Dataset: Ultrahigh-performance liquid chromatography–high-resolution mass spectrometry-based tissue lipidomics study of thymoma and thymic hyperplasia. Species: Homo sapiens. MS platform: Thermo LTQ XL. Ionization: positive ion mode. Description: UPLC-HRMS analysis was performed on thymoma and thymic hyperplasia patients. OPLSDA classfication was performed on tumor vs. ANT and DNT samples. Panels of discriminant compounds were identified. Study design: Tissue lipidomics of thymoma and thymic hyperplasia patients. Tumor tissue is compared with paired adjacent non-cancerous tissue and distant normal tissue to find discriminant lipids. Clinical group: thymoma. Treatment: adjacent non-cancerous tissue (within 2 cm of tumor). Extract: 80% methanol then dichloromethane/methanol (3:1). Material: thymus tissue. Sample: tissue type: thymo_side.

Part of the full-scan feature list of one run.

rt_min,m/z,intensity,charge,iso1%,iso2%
0.56,100.112,8.0e3,-,-,-
0.56,276.252,8.0e3,-,-,-
0.56,446.884,7.0e3,-,-,-
0.56,232.227,7.0e3,-,-,-
0.56,160.133,5.6e3,-,-,-
0.58,243.207,7.5e4,-,-,-
0.58,425.134,6.7e4,-,-,-
0.58,347.300,4.2e4,-,-,-
0.58,226.180,3.5e4,-,-,-
0.58,232.191,2.8e4,-,-,-
0.58,256.191,2.2e4,-,-,-
0.58,186.148,1.8e4,-,-,-
0.58,378.320,1.8e4,-,-,-
0.58,301.284,1.7e4,-,-,-
0.58,310.234,1.6e4,-,-,-
0.58,770.387,1.5e4,-,-,-
0.58,172.133,1.3e4,-,-,-
0.58,310.912,1.2e4,-,-,-
0.58,165.102,1.1e4,-,-,-
0.58,510.279,6.3e3,-,-,-
0.58,260.222,6.0e3,-,-,-
0.59,387.179,3.7e4,-,-,-
0.59,285.253,3.5e4,-,-,-
0.59,632.412,3.2e4,-,-,-
0.59,616.417,3.1e4,1,40,-
0.59,284.269,2.2e4,-,-,-
0.59,518.307,1.9e4,-,-,-
0.59,251.185,1.7e4,-,-,-
0.59,344.231,7.4e3,-,-,-
0.59,241.524,6.5e3,-,-,-
0.61,660.443,6.6e4,1,31,-
0.61,839.335,4.8e4,-,-,-
0.61,259.238,2.8e4,-,-,-
0.61,839.352,2.1e4,-,-,-
0.61,794.877,1.5e4,-,-,-
0.61,432.161,1.1e4,-,-,-
0.61,175.119,9.4e3,-,-,-
0.61,258.206,8.3e3,-,-,-
0.61,207.159,6.5e3,-,-,-
0.62,244.227,5.3e4,-,-,-
